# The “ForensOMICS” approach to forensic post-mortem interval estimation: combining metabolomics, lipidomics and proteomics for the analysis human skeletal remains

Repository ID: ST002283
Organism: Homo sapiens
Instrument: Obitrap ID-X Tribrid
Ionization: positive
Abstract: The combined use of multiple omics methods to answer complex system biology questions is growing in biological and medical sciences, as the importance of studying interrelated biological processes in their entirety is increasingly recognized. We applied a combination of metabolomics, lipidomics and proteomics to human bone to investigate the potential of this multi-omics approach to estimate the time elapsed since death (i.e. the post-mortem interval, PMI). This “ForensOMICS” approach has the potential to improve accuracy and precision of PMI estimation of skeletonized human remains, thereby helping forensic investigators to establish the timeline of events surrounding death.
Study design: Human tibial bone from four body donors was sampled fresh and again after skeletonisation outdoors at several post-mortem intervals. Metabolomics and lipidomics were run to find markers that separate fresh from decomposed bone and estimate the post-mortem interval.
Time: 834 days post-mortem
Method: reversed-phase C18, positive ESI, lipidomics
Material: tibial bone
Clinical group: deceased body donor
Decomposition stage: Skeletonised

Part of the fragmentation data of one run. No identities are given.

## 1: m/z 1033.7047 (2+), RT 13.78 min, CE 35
173.4608 (100), 1220.1162 (7), 1058.0457 (7), 312.3913 (6), 891.9860 (6), 396.3076 (6), 460.0539 (6), 452.2668 (6), 257.1572 (5), 285.1431 (5), 174.5315 (5)

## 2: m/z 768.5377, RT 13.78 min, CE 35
418.2896 (100), 715.8683 (87), 761.8065 (84), 333.0491 (84), 312.6593 (79), 408.4022 (76), 221.0735 (76), 268.9881 (70), 245.0292 (69), 134.9872 (62), 129.0032 (58), 105.9572 (47), 86.0591 (41), 89.0166 (38)

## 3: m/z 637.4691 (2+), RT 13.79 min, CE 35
173.4603 (100), 639.6639 (16), 208.5907 (6), 133.0862 (6), 289.2055 (5), 180.1079 (5), 416.0392 (5), 266.9574 (5), 364.5063 (5), 405.9685 (5), 274.9420 (5), 278.6652 (5), 127.6257 (4), 144.4170 (4), 144.6646 (4), 144.4234 (4), 146.2371 (4), 179.6778 (4)

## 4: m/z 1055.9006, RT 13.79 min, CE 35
785.6018 (100), 477.2635 (85), 375.1958 (83), 774.0330 (72), 1037.2258 (64), 170.1687 (61), 421.1996 (61), 165.7979 (60), 185.8985 (54), 137.8257 (46), 130.0083 (45), 101.8899 (34)

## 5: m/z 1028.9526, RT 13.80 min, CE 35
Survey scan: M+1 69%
564.1545 (100), 655.1633 (93), 337.8667 (81), 303.0919 (80), 144.9368 (73), 167.8652 (68), 123.0213 (67), 153.0389 (64), 135.0701 (60), 108.0614 (58), 114.1293 (54), 105.8559 (52)

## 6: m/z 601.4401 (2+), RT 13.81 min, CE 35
173.4606 (100), 133.0858 (26), 177.1124 (15), 417.2572 (11), 495.4448 (7), 888.6362 (7), 326.3096 (7), 230.1897 (6), 170.5380 (6), 161.9877 (5), 160.0805 (5), 162.4225 (5), 143.2635 (5), 113.1932 (5), 131.9984 (5), 127.8269 (4), 115.0884 (4)

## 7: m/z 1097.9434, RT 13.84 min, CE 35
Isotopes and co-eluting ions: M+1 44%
1097.9382 (100), 643.5218 (5), 1079.9288 (4), 424.3054 (4), 303.9176 (4), 912.1408 (4), 642.9122 (4), 805.4269 (4), 323.1255 (3), 264.8192 (3), 185.1555 (3), 165.8614 (3), 185.1448 (2), 121.9915 (2)

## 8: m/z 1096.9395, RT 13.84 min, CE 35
1096.9344 (100), 133.0856 (7), 642.5190 (6), 1078.9313 (4), 177.1122 (4), 1060.9109 (4), 806.3467 (3), 567.2665 (3), 403.0222 (3), 453.2920 (3), 121.8848 (3), 286.0353 (2), 324.1031 (2), 236.0483 (2), 121.8804 (2), 133.0595 (2), 115.0375 (2), 107.9707 (2)

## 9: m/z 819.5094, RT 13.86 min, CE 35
436.4138 (100), 393.4227 (72), 466.2501 (72), 211.1580 (67), 181.8271 (63), 139.9947 (55), 115.8371 (46), 104.1275 (40), 95.0852 (39)

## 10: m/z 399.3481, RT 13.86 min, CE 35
296.2939 (100), 339.1465 (72), 101.0595 (70), 243.1459 (66), 150.1348 (62), 397.7900 (61)

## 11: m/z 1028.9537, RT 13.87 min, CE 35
738.0947 (100), 549.4810 (99), 709.3752 (90), 519.5252 (70), 193.1873 (69), 145.0600 (65), 153.8305 (63), 121.1008 (62), 124.9200 (53), 103.0629 (48)

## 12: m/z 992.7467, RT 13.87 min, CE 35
934.0441 (100), 585.7956 (83), 449.4156 (76), 695.4822 (74), 179.7833 (70), 221.8855 (62), 208.2422 (60), 106.9231 (48), 109.0460 (44)

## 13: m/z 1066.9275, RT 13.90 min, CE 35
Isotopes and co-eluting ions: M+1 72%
1066.9257 (100), 663.1185 (4), 1048.9142 (3), 920.0506 (3), 468.0232 (3), 387.7623 (3), 129.9149 (2), 121.1022 (2)

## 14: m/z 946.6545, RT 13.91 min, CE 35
174.0772 (100), 394.3408 (96), 443.6847 (95), 647.5947 (91), 245.8220 (90), 636.0637 (89), 177.1125 (87), 178.1646 (75), 117.0457 (62), 103.0223 (55), 95.0855 (49)

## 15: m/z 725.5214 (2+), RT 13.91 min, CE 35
173.4583 (100), 133.0858 (74), 147.3552 (51), 147.3653 (27), 177.1121 (27), 147.3454 (21), 718.5151 (20), 638.5426 (19), 147.3745 (19), 1046.5808 (19), 607.4127 (18), 147.3353 (18), 821.4838 (17), 147.3080 (17), 221.1377 (17), 329.8829 (17), 243.3545 (17), 287.5007 (16), 147.3258 (16), 287.5944 (16), 188.5470 (15), 134.0895 (14), 147.0805 (13), 207.4379 (13)

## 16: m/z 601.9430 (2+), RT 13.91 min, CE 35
173.4590 (100), 133.0857 (44), 177.1123 (23), 417.2599 (23), 416.2585 (11), 1134.6942 (11), 265.4100 (10), 270.5491 (10), 288.4548 (10), 228.6650 (9), 199.0035 (9), 178.2190 (8), 194.7095 (8), 134.0896 (8), 142.0251 (8), 185.8389 (7), 126.8131 (7), 140.3010 (7), 140.7930 (7), 114.8833 (7), 115.4085 (6), 127.9549 (6)

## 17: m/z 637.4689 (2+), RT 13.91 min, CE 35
173.4629 (100), 639.6636 (33), 133.0862 (15), 299.0616 (14), 300.0625 (12), 953.9113 (12), 639.5671 (10), 455.2086 (10), 1069.6160 (10), 762.5317 (10), 505.5602 (10), 610.4933 (9), 295.3252 (9), 276.0941 (9), 234.5826 (9), 143.4648 (9), 407.4782 (9), 178.2058 (8), 170.0664 (8), 228.7119 (8), 173.4364 (8), 127.0234 (7), 123.9292 (7), 144.9379 (6), 120.9815 (6)

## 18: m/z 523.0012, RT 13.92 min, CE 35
133.0861 (100), 89.0595 (73), 77.0196 (63), 177.1113 (58)

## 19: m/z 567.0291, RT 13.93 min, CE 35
89.0597 (100), 504.4601 (51), 541.5220 (50), 133.0862 (49), 244.0517 (42), 276.8463 (42), 418.1995 (42), 86.1184 (42)

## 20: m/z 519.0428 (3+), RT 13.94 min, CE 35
173.4570 (100), 503.3061 (57), 133.0858 (55), 173.4664 (46), 177.1122 (22), 1303.7131 (13), 192.7618 (13), 196.3880 (12), 173.2888 (11), 156.6237 (11), 181.4220 (11), 138.6082 (10), 183.9338 (10), 138.9898 (9)

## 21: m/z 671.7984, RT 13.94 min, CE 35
89.0596 (100), 133.0858 (55), 350.2360 (27), 82.9164 (26), 435.0386 (25)

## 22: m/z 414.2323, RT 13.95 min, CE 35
414.2319 (100), 271.1538 (18), 106.0651 (13), 388.3464 (9), 325.8019 (9), 121.0648 (9), 121.9440 (9), 383.9494 (9), 157.1263 (9), 119.8613 (8), 80.9480 (8), 73.8831 (8), 115.0757 (8)

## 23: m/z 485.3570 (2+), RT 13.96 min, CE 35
173.4643 (100), 173.4549 (44), 640.4965 (19), 832.8853 (19), 958.2147 (17), 809.4464 (16), 177.1123 (16), 189.3981 (16), 208.3297 (15), 341.0260 (14), 215.1679 (14), 152.7128 (14), 175.9349 (12), 143.2210 (12), 129.2993 (12), 128.2329 (11), 122.0018 (11), 119.1469 (11), 122.5573 (10), 106.2571 (10), 119.6899 (10), 118.2921 (10), 108.2006 (9)

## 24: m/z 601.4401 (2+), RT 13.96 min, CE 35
173.4575 (100), 133.0857 (42), 173.4668 (36), 417.2612 (29), 420.6696 (19), 177.1120 (18), 416.2573 (17), 646.0135 (15), 1058.7366 (15), 917.1624 (14), 223.7682 (13), 961.5833 (13), 221.1381 (13), 347.5107 (12), 125.8047 (12), 210.1262 (12), 150.6349 (12), 183.2948 (12), 170.0449 (11), 142.6048 (10), 149.4037 (10), 121.9359 (9), 111.7653 (9)

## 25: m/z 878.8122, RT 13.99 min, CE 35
133.0859 (100), 579.5316 (53), 177.1124 (48), 605.5508 (47), 518.2073 (30), 514.9150 (29), 636.8763 (28), 577.5193 (28), 455.1312 (27), 217.2746 (27), 617.9049 (26), 126.9852 (25), 167.8066 (23)

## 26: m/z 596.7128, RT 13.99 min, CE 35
133.0858 (100), 89.0596 (97), 579.4861 (70), 499.7295 (38), 177.1112 (38), 284.1074 (38), 166.8192 (37)

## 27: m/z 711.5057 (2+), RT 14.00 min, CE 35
173.4643 (100), 173.4552 (50), 713.6614 (47), 356.0699 (37), 1272.1127 (26), 355.0707 (25), 728.9498 (24), 186.0650 (23), 1355.9761 (22), 419.2782 (22), 286.0089 (21), 886.8028 (21), 198.5764 (21), 376.1160 (20), 383.7636 (20), 285.0847 (18), 162.6117 (17), 169.8988 (17)

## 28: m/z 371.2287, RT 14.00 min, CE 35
101.0596 (100), 147.0650 (94), 268.2635 (87), 129.0544 (71), 111.0440 (66), 89.0596 (53), 71.0856 (47), 194.9673 (38), 132.8536 (35), 101.0756 (33), 90.9927 (31), 65.0377 (31), 135.0664 (30)

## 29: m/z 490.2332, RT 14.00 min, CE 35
355.0696 (100), 89.0597 (68), 133.0860 (56), 149.0449 (49), 149.0101 (44), 386.3270 (43), 217.7593 (42), 152.1264 (41), 163.1534 (40), 268.2506 (39), 395.6949 (38)

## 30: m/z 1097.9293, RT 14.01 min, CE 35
1097.9371 (100), 1080.0488 (23), 1080.7626 (15), 1079.9220 (14), 627.6387 (12), 926.7063 (11), 241.2872 (11), 298.7098 (10), 320.3311 (10), 253.7377 (9), 468.2770 (9), 147.8841 (8), 146.1847 (8), 180.7859 (8), 225.2296 (8), 181.1179 (8), 108.1231 (7), 123.0839 (7), 134.1310 (7)

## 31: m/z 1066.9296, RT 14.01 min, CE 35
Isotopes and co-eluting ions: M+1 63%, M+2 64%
1066.9265 (100), 1048.9186 (7), 538.4716 (3), 966.5092 (1), 864.0804 (1), 771.5386 (1), 355.8178 (1), 185.9660 (1), 626.2999 (1), 467.2728 (1), 397.8449 (1), 355.9735 (1), 140.9446 (1)

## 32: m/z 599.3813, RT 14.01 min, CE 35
89.0596 (100), 425.1847 (42), 490.1847 (41), 134.9687 (39), 135.0773 (38), 179.9240 (34), 75.0354 (34)

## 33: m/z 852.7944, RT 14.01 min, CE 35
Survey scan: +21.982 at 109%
580.5394 (100), 284.7337 (47), 848.4141 (46), 434.5187 (42), 281.8600 (41), 385.6579 (38), 387.6509 (38), 358.9817 (37), 204.9452 (36), 134.8698 (29), 114.9918 (25), 95.9845 (25), 97.0757 (21), 103.1311 (19)

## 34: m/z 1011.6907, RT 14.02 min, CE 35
324.3748 (100), 503.5635 (91), 271.8594 (88), 218.1221 (72), 261.0982 (70), 279.0527 (65), 145.9491 (61)

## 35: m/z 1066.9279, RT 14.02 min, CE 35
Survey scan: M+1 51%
343.3649 (100), 208.8433 (83), 155.0890 (82), 183.8989 (73), 129.9921 (73), 128.8820 (68), 104.0327 (62)

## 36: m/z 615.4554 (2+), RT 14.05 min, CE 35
173.4651 (100), 173.4556 (73), 617.4092 (45), 617.5828 (32), 133.0858 (23), 177.1115 (19), 216.7488 (17), 949.0984 (16), 337.3591 (16), 303.7439 (15), 248.8060 (15), 485.2053 (14), 229.1394 (14), 399.8715 (13), 221.1384 (13), 282.8262 (13), 365.9902 (13), 179.2696 (12), 130.3032 (12), 185.4928 (12), 183.7235 (12), 125.1081 (11), 112.7537 (10)

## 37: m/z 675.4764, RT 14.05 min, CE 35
133.0858 (100), 89.0596 (98), 199.7857 (64), 582.6470 (57), 386.2989 (54), 421.0089 (51)

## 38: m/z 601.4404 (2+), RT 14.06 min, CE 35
173.4578 (100), 133.0858 (49), 417.2604 (24), 173.4671 (21), 177.1116 (19), 603.4105 (17), 772.6507 (13), 356.8055 (13), 1085.2676 (12), 434.0133 (12), 751.7395 (12), 365.6148 (11), 153.1685 (11), 140.4894 (10), 116.3832 (10), 129.6421 (9), 142.1760 (9), 152.5847 (9), 111.8895 (9), 123.3607 (8), 124.7887 (8)

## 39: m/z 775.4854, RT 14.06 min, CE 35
111.0916 (100), 595.2573 (78), 371.9186 (77), 345.8337 (72), 394.8893 (68), 539.5778 (66), 207.2645 (66), 112.0949 (65), 226.7470 (63), 229.7664 (59), 192.0632 (59), 89.0593 (38), 91.0602 (36)

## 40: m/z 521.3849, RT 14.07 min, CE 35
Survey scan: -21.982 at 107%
89.0596 (100), 456.3129 (94), 343.8105 (89), 230.1189 (84), 239.2447 (83), 279.0923 (74), 283.3459 (72), 317.0995 (72), 187.9396 (69), 207.1077 (68)

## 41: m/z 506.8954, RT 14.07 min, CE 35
89.0597 (100), 133.0857 (90), 71.0855 (61), 301.0239 (54), 170.8275 (49), 352.4052 (47), 94.0501 (47), 424.7748 (45), 75.0947 (41), 79.0939 (40)

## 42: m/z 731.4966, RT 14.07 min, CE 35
89.0600 (100), 372.0796 (60), 144.9088 (57), 382.8070 (54), 290.8044 (50), 327.7993 (48), 387.8532 (48), 84.9677 (47)

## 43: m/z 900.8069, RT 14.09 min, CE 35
900.8113 (100), 601.5185 (33), 494.5017 (33), 603.5350 (32), 142.9435 (25), 534.8472 (24), 480.0190 (24), 428.9188 (23), 391.1005 (23), 311.2139 (21), 351.0639 (21), 116.1113 (16), 121.9635 (16), 95.0854 (10)

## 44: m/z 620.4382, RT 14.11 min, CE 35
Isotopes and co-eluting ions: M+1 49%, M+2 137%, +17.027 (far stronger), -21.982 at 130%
620.4404 (100), 603.4101 (54), 89.0596 (53), 133.0856 (49), 233.1904 (33), 277.2163 (31), 491.2865 (28), 559.3867 (20), 177.1116 (20), 505.0115 (19), 340.7624 (16), 351.1807 (16), 82.8925 (14)

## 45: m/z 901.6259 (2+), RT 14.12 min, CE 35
603.5342 (100), 173.4626 (59), 173.4535 (12), 293.8577 (9), 1412.9896 (9), 265.2516 (9), 1238.8990 (9), 1184.9069 (9), 914.6893 (8), 500.9771 (8), 683.6626 (8), 992.3946 (8), 276.6039 (7), 708.9276 (7), 473.7089 (6), 171.6017 (6)

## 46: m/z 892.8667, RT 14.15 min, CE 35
591.5346 (100), 133.0861 (84), 386.8199 (66), 461.1033 (59), 288.9296 (56), 444.3776 (54), 283.1000 (53), 597.5446 (52), 437.1800 (51), 225.1754 (49), 159.8522 (47), 191.0628 (44), 129.0513 (40), 105.0698 (39), 138.0709 (39), 109.1011 (37), 94.9736 (26)

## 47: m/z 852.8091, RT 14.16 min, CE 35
852.8138 (100), 551.5034 (11), 579.5344 (9), 223.2454 (3), 304.9011 (3), 261.9691 (3), 469.9562 (3), 188.8785 (3), 368.0632 (3), 239.9495 (3), 95.0854 (3), 137.0757 (2), 103.8468 (2)

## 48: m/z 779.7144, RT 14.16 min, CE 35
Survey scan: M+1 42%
523.4910 (100), 495.4602 (51), 507.4968 (21), 505.4820 (18), 95.0853 (12), 479.4654 (11), 477.4495 (8), 460.2775 (5), 285.2244 (5), 319.3201 (5), 319.7226 (5), 133.0858 (4), 211.9741 (4), 109.1012 (4), 147.9146 (4)

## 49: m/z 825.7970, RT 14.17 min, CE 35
825.7960 (100), 552.5067 (3), 524.4937 (3), 496.4632 (2), 672.4568 (1), 191.0412 (1), 489.5262 (1), 95.0854 (1), 217.0512 (1), 547.3927 (1), 234.7885 (1), 134.9410 (1), 117.0179 (1), 97.0953 (1)

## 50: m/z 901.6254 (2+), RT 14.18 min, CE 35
603.5347 (100), 173.4643 (85), 173.4546 (32), 1677.9098 (10), 604.5397 (9), 1462.5359 (8), 450.3159 (8), 1325.3629 (8), 322.8574 (7), 656.6967 (7), 217.6647 (7), 760.3979 (7), 864.6434 (6), 190.8394 (6), 489.5667 (6), 167.5130 (6), 160.4985 (5)

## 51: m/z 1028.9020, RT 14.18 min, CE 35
1028.9015 (100), 1010.8882 (19), 393.6676 (8), 941.6149 (8), 337.1888 (8), 328.3804 (7), 545.6216 (7), 355.1503 (7), 108.9609 (4)
